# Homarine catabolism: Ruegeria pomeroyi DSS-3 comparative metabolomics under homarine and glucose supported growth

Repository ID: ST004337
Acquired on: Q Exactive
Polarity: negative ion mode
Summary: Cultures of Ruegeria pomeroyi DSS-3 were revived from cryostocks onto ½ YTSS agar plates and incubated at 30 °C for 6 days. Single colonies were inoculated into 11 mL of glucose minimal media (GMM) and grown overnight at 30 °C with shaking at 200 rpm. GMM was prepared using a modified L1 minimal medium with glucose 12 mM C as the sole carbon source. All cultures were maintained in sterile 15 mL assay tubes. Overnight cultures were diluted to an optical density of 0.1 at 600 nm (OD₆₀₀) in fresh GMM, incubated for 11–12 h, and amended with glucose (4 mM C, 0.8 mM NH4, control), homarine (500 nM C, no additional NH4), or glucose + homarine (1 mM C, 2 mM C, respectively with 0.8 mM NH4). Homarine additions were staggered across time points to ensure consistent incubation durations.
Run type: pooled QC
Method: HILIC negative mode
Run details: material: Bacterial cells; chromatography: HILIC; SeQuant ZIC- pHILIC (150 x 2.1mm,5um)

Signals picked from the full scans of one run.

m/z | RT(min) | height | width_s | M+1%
125.0345 | 7.78 | 1.4e5 | 10 | -
115.0752 | 7.78 | 1.2e5 | 111 | -
172.0621 | 7.78 | 1.2e5 | 26 | -
408.8387 | 7.78 | 1.0e5 | 9 | -
184.0620 | 7.78 | 8.0e4 | 12 | -
220.7664 | 7.78 | 5.2e4 | 35 | -
299.6851 | 7.80 | 8.2e4 | 29 | -
72.0079 | 7.80 | 6.0e4 | 131 | -
184.8221 | 7.81 | 1.9e5 | 26 | -
61.0164 | 7.81 | 1.4e5 | 8 | -
169.8488 | 7.81 | 7.4e4 | 39 | -
292.0048 | 7.81 | 5.0e4 | 9 | -
123.9693 | 7.81 | 4.5e4 | 41 | -
255.8814 | 7.83 | 1.9e5 | 29 | -
61.0359 | 7.83 | 1.1e5 | 19 | -
226.8488 | 7.83 | 5.7e4 | 26 | -
220.8936 | 7.84 | 1.1e5 | 16 | -
162.8402 | 7.84 | 5.3e4 | 10 | -
198.7982 | 7.84 | 4.3e4 | 10 | -
303.6811 | 7.86 | 3.2e5 | 30 | -
180.8262 | 7.86 | 2.1e5 | 25 | -
122.0348 | 7.86 | 1.6e5 | 6 | -
222.7644 | 7.86 | 1.0e5 | 23 | -
360.8712 | 7.86 | 8.4e4 | 12 | -
302.6824 | 7.86 | 7.3e4 | 28 | -
91.0289 | 7.88 | 4.2e5 | 8 | -
356.8754 | 7.88 | 2.1e5 | 16 | -
180.8413 | 7.88 | 2.0e5 | 12 | -
178.8434 | 7.88 | 1.9e5 | 15 | -
138.0662 | 7.88 | 1.3e5 | 6 | -
214.0799 | 7.88 | 1.3e5 | 122 | -
108.0555 | 7.88 | 9.7e4 | 15 | -
354.8773 | 7.88 | 8.4e4 | 11 | -
149.0458 | 7.88 | 8.0e4 | 13 | -
127.0502 | 7.88 | 5.8e4 | 4 | -
65.0132 | 7.89 | 3.1e5 | 7 | -
66.0085 | 7.89 | 1.6e5 | 5 | -
134.0713 | 7.89 | 9.4e4 | 6 | -
376.8662 | 7.89 | 5.8e4 | 12 | -
116.0242 | 7.89 | 5.4e4 | 5 | -
135.0302 | 7.89 | 5.2e4 | 10 | -
165.0774 | 7.89 | 4.2e4 | 5 | -
92.0242 | 7.91 | 3.0e5 | 7 | -
218.8956 | 7.91 | 2.3e5 | 16 | -
65.9973 | 7.91 | 1.8e5 | 8 | -
107.0238 | 7.91 | 1.4e5 | 9 | -
216.8977 | 7.91 | 1.2e5 | 16 | -
69.0082 | 7.91 | 6.1e4 | 4 | -
138.0299 | 7.91 | 5.7e4 | 10 | -
164.0456 | 7.91 | 4.9e4 | 12 | -
115.0388 | 7.91 | 4.1e4 | 15 | -
140.0455 | 7.91 | 4.1e4 | 4 | -
171.0668 | 7.92 | 2.0e5 | 9 | -
198.0778 | 7.92 | 1.0e5 | 14 | -
225.0891 | 7.92 | 7.0e4 | 12 | -
161.0825 | 7.92 | 6.6e4 | 21 | -
267.0736 | 7.92 | 5.8e4 | 22 | -
119.0603 | 7.92 | 5.0e4 | 7 | -
358.8733 | 7.94 | 2.2e5 | 15 | -
256.8788 | 7.94 | 1.3e5 | 27 | -
61.0161 | 7.96 | 1.7e5 | 11 | -
304.6802 | 7.96 | 8.6e4 | 29 | -
160.8421 | 7.96 | 8.5e4 | 12 | -
301.6830 | 7.97 | 2.9e5 | 29 | -
305.6791 | 7.97 | 1.9e5 | 30 | -
307.6773 | 7.97 | 8.0e4 | 10 | -
167.8507 | 7.97 | 6.0e4 | 34 | -
292.0047 | 7.97 | 5.4e4 | 7 | -
174.9060 | 7.99 | 1.3e5 | 25 | -
80.0105 | 7.99 | 6.8e4 | 66 | -
256.0861 | 7.99 | 4.4e4 | 7 | -
221.1543 | 7.99 | 4.2e4 | 7 | -
123.9709 | 8.00 | 4.6e4 | 34 | -
130.0399 | 8.02 | 3.4e5 | 6 | -
120.0555 | 8.02 | 3.0e5 | 5 | -
105.0446 | 8.02 | 2.7e5 | 9 | -
131.0353 | 8.02 | 2.5e5 | 6 | -
107.0432 | 8.02 | 2.3e5 | 5 | -
118.0399 | 8.02 | 2.3e5 | 5 | -
136.0505 | 8.02 | 2.3e5 | 5 | -
121.0508 | 8.02 | 2.2e5 | 6 | -
157.0510 | 8.02 | 2.2e5 | 5 | -
133.0509 | 8.02 | 2.1e5 | 5 | -
123.0552 | 8.02 | 2.0e5 | 6 | -
173.0823 | 8.02 | 1.3e5 | 11 | -
146.0714 | 8.02 | 1.3e5 | 6 | -
144.0557 | 8.02 | 1.1e5 | 7 | -
90.0085 | 8.02 | 9.3e4 | 12 | -
202.0728 | 8.02 | 7.2e4 | 19 | -
133.0396 | 8.02 | 6.6e4 | 12 | -
226.8445 | 8.02 | 5.6e4 | 40 | -
171.0667 | 8.04 | 2.3e5 | 5 | -
159.0667 | 8.04 | 1.4e5 | 6 | -
176.9039 | 8.04 | 1.1e5 | 23 | -
61.0046 | 8.04 | 6.8e4 | 12 | -
127.0502 | 8.04 | 5.3e4 | 7 | -
119.0603 | 8.04 | 5.2e4 | 6 | -
152.0457 | 8.04 | 4.9e4 | 5 | -
253.8834 | 8.05 | 1.7e5 | 31 | -
306.6781 | 8.05 | 7.1e4 | 27 | -
115.0056 | 8.05 | 6.4e4 | 58 | -
290.0068 | 8.05 | 5.9e4 | 26 | -
61.0264 | 8.07 | 5.2e4 | 18 | -
117.0909 | 8.08 | 6.2e4 | 51 | -
410.8363 | 8.10 | 1.4e5 | 18 | -
214.0812 | 8.12 | 1.2e5 | 15 | -
334.8563 | 8.12 | 6.6e4 | 16 | -
281.2486 | 8.12 | 4.9e4 | 17 | -
115.0024 | 8.12 | 4.4e4 | 17 | -
276.8638 | 8.13 | 4.6e4 | 10 | -
336.3272 | 8.13 | 4.5e4 | 26 | -
314.8488 | 8.13 | 4.2e4 | 11 | -
61.1154 | 8.15 | 1.5e5 | 28 | -
171.1381 | 8.15 | 4.5e4 | 50 | -
292.0046 | 8.15 | 4.2e4 | 6 | -
224.7624 | 8.16 | 8.0e4 | 30 | -
274.8660 | 8.16 | 4.3e4 | 12 | -
157.0113 | 8.16 | 4.1e4 | 12 | -
61.0010 | 8.18 | 2.2e5 | 7 | -
408.8387 | 8.18 | 1.2e5 | 16 | -
333.8588 | 8.18 | 9.2e4 | 22 | -
61.0171 | 8.18 | 8.3e4 | 19 | -
172.0620 | 8.21 | 5.9e4 | 17 | -
69.0081 | 8.21 | 5.9e4 | 13 | -
61.0262 | 8.23 | 4.4e4 | 18 | -
163.8955 | 8.23 | 3.8e4 | 8 | -
332.8839 | 8.26 | 5.1e4 | 22 | -
84.0191 | 8.26 | 4.3e4 | 9 | -
61.0368 | 8.27 | 4.5e4 | 6 | -
68.0130 | 8.30 | 2.8e5 | 9 | -
66.0085 | 8.30 | 1.5e5 | 6 | -
122.0348 | 8.30 | 1.4e5 | 7 | -
90.0085 | 8.30 | 6.2e4 | 20 | -
76.9868 | 8.30 | 5.7e4 | 9 | -
127.0502 | 8.30 | 5.1e4 | 6 | -
190.0728 | 8.30 | 4.8e4 | 14 | -
165.0773 | 8.30 | 4.0e4 | 8 | -
84.0272 | 8.30 | 3.9e4 | 9 | -
145.0510 | 8.32 | 3.3e5 | 8 | -
107.0432 | 8.32 | 1.7e5 | 8 | -
131.0353 | 8.32 | 1.7e5 | 7 | -
173.0824 | 8.32 | 8.8e4 | 9 | -
67.0289 | 8.32 | 7.0e4 | 7 | -
140.9850 | 8.32 | 6.8e4 | 45 | -
152.0455 | 8.32 | 5.9e4 | 16 | -
135.0666 | 8.32 | 5.0e4 | 7 | -
200.0936 | 8.32 | 4.4e4 | 7 | -
234.9321 | 8.34 | 6.8e4 | 23 | -
216.9213 | 8.34 | 5.3e4 | 13 | -
133.0589 | 8.34 | 4.6e4 | 4 | -
162.9592 | 8.34 | 4.5e4 | 9 | -
160.0508 | 8.34 | 4.2e4 | 9 | -
184.0619 | 8.34 | 4.1e4 | 6 | -
218.9630 | 8.34 | 4.1e4 | 9 | -
84.9895 | 8.35 | 4.1e4 | 16 | -
221.1543 | 8.35 | 4.0e4 | 23 | -
94.0286 | 8.35 | 3.8e4 | 6 | -
100.9844 | 8.37 | 1.2e5 | 40 | -
78.9656 | 8.37 | 1.2e5 | 48 | -
187.0969 | 8.37 | 4.0e4 | 9 | -
173.9567 | 8.38 | 3.7e5 | 19 | -
194.9052 | 8.38 | 2.0e5 | 26 | -
77.9683 | 8.38 | 1.2e5 | 112 | -
214.0810 | 8.38 | 1.2e5 | 42 | -
233.9239 | 8.38 | 1.1e5 | 18 | -
174.9539 | 8.40 | 2.9e5 | 17 | -
194.9392 | 8.40 | 2.3e5 | 22 | -
155.9460 | 8.40 | 1.4e5 | 18 | -
370.8687 | 8.40 | 8.1e4 | 19 | -
234.9213 | 8.40 | 7.7e4 | 20 | -
136.9357 | 8.40 | 4.3e4 | 14 | -
336.3271 | 8.40 | 4.2e4 | 8 | -
294.8882 | 8.40 | 4.0e4 | 17 | -
310.9020 | 8.42 | 3.4e5 | 19 | 24
292.8915 | 8.42 | 2.4e5 | 17 | -
116.9274 | 8.42 | 2.2e5 | 27 | -
156.9432 | 8.42 | 8.9e4 | 16 | -
122.9665 | 8.42 | 4.0e4 | 23 | -
313.9310 | 8.43 | 1.2e5 | 14 | -
128.0091 | 8.43 | 1.0e5 | 18 | -
170.9960 | 8.43 | 6.7e4 | 22 | -
293.8909 | 8.43 | 4.3e4 | 14 | -
195.9053 | 8.43 | 4.0e4 | 22 | -
300.9040 | 8.43 | 3.9e4 | 11 | -
96.9836 | 8.45 | 1.4e5 | 96 | -
235.9532 | 8.45 | 1.3e5 | 24 | -
87.0188 | 8.45 | 4.7e4 | 15 | -
366.0349 | 8.45 | 4.2e4 | 8 | -
283.6373 | 8.45 | 4.1e4 | 60 | -
272.8835 | 8.45 | 3.9e4 | 18 | -
174.9612 | 8.46 | 6.1e4 | 26 | -
185.0823 | 8.46 | 4.9e4 | 8 | -
206.0464 | 8.46 | 4.0e4 | 12 | -
225.0891 | 8.46 | 3.8e4 | 8 | -
133.0590 | 8.49 | 4.5e4 | 7 | -
152.0456 | 8.49 | 4.3e4 | 7 | -
135.0554 | 8.49 | 4.2e4 | 8 | -
311.1686 | 8.51 | 4.5e4 | 35 | -
165.0772 | 8.53 | 4.6e4 | 6 | -
164.0457 | 8.53 | 4.0e4 | 8 | -
